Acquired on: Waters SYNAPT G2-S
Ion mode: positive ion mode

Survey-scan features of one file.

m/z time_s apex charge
339.085 411 5.9e2 -
384.071 411 5.8e2 1
311.074 411 5.5e2 -
350.170 411 5.4e2 -
116.070 412 1.5e3 -
514.533 412 1.5e3 1
311.160 412 1.3e3 1
219.048 412 1.3e3 -
422.101 412 1.3e3 -
305.161 412 1.2e3 -
178.951 412 9.3e2 -
170.081 412 6.5e2 -
293.150 412 5.8e2 -
156.065 412 5.2e2 -
154.050 413 2.2e3 -
224.128 413 1.7e3 -
283.129 413 1.1e3 -
175.119 413 8.4e2 -
338.169 413 8.1e2 -
138.055 413 6.5e2 -
177.131 413 5.9e2 -
611.184 413 5.7e2 -
271.060 413 5.3e2 -
172.097 413 5.0e2 -
410.104 414 2.1e3 -
432.086 414 2.1e3 -
491.098 414 1.5e3 1
196.096 414 1.0e3 -
147.076 414 7.0e2 -
362.101 414 6.8e2 -
332.206 414 5.9e2 -
835.239 414 4.5e2 -
335.073 415 1.9e3 -
341.170 415 1.8e3 1
275.069 415 1.6e3 1
535.087 415 1.6e3 1
475.125 415 1.3e3 1
519.113 415 1.2e3 -
307.078 415 1.2e3 -
289.139 415 8.4e2 -
100.076 415 8.3e2 -
172.061 415 6.6e2 -
113.071 415 6.6e2 -
191.049 415 6.4e2 -
498.135 415 5.6e2 -
157.097 416 1.7e3 -
342.190 416 8.1e2 -
189.033 416 7.3e2 -
199.119 416 4.9e2 -
271.128 416 4.5e2 -
166.053 418 1.5e3 -
173.092 418 1.3e3 -
291.145 418 9.7e2 -
291.106 418 7.2e2 -
341.191 418 6.0e2 -
276.155 418 5.9e2 -
188.035 418 5.4e2 -
333.112 419 5.1e2 -
458.470 421 1.4e3 -
367.074 421 9.4e2 -
319.095 421 8.1e2 -
170.063 421 6.1e2 -
171.065 422 2.0e3 -
547.104 422 1.5e3 1
347.096 422 1.4e3 -
531.130 422 9.4e2 -
383.048 422 5.5e2 -
333.116 422 5.1e2 -
132.011 423 9.5e2 -
235.107 423 8.9e2 -
132.102 423 7.6e2 -
140.107 423 7.3e2 -
833.242 423 7.3e2 -
185.128 423 6.3e2 -
174.076 423 6.3e2 -
323.182 423 4.8e2 -
453.143 424 1.7e3 1
497.132 424 1.6e3 -
326.172 424 1.0e3 -
341.047 424 5.0e2 -
217.190 424 4.8e2 -
130.050 425 2.4e3 1
338.170 425 7.7e2 -
393.098 425 6.9e2 -
127.087 425 5.4e2 -
628.184 425 4.9e2 -
279.131 425 4.7e2 -
409.074 425 4.7e2 -
180.102 426 6.9e2 -
346.124 426 5.9e2 -
221.018 426 4.6e2 -
126.055 427 2.1e3 -
128.070 427 1.2e3 -
289.138 427 9.1e2 -
311.120 427 7.8e2 -
256.081 427 6.5e2 -
242.084 427 6.0e2 -
327.095 427 5.7e2 -
738.374 427 5.3e2 1
243.134 427 4.8e2 -
